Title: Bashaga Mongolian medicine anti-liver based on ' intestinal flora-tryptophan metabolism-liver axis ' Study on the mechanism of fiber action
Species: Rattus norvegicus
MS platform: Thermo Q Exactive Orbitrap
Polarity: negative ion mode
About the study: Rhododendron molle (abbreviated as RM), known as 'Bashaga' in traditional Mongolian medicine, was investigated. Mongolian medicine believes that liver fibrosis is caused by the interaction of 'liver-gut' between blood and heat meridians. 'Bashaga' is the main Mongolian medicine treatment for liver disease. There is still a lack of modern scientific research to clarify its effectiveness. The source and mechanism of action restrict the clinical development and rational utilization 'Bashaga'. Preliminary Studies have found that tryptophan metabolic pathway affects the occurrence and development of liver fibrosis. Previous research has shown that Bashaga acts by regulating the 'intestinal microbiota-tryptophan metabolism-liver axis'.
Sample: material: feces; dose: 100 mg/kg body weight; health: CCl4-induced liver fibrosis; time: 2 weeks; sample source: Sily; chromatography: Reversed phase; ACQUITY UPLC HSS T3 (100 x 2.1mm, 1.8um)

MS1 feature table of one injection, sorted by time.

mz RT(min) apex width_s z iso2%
365.140 10.47 4.8e4 19 - -
419.247 10.47 4.2e4 15 - -
379.216 10.47 3.8e4 11 - -
738.507 10.47 3.6e4 11 - -
163.060 10.47 3.4e4 13 - -
347.223 10.47 3.2e4 11 - -
157.011 10.47 3.2e4 53 - -
551.335 10.47 3.1e4 13 - -
635.452 10.47 2.8e4 46 - -
431.316 10.50 2.3e5 21 1 -
386.291 10.50 2.1e5 8 1 -
338.270 10.50 2.0e5 11 1 -
284.841 10.50 1.3e5 47 1 -
327.290 10.50 1.3e5 11 1 -
238.835 10.50 6.2e4 15 - -
174.886 10.50 6.0e4 23 - -
191.107 10.50 5.6e4 71 - -
342.872 10.50 5.0e4 27 - -
477.267 10.50 4.9e4 19 - -
662.475 10.50 3.2e4 21 - -
587.431 10.50 3.0e4 32 - -
256.846 10.54 3.0e5 47 - -
378.301 10.54 2.0e5 8 - -
466.307 10.54 1.4e5 91 - -
475.343 10.54 1.4e5 8 - -
534.198 10.54 1.1e5 6 - -
197.962 10.54 7.9e4 44 - -
257.846 10.54 7.3e4 30 - -
214.859 10.54 7.1e4 42 - -
212.910 10.54 6.6e4 40 - -
257.856 10.54 4.9e4 38 - -
199.911 10.54 4.5e4 30 - -
259.950 10.54 4.3e4 23 - -
207.102 10.54 3.7e4 36 - -
306.919 10.54 3.5e4 13 - -
376.852 10.54 3.4e4 13 - -
435.905 10.54 3.2e4 29 - -
138.018 10.54 3.1e4 11 - -
142.995 10.54 2.9e4 36 - -
299.259 10.57 2.9e5 8 - -
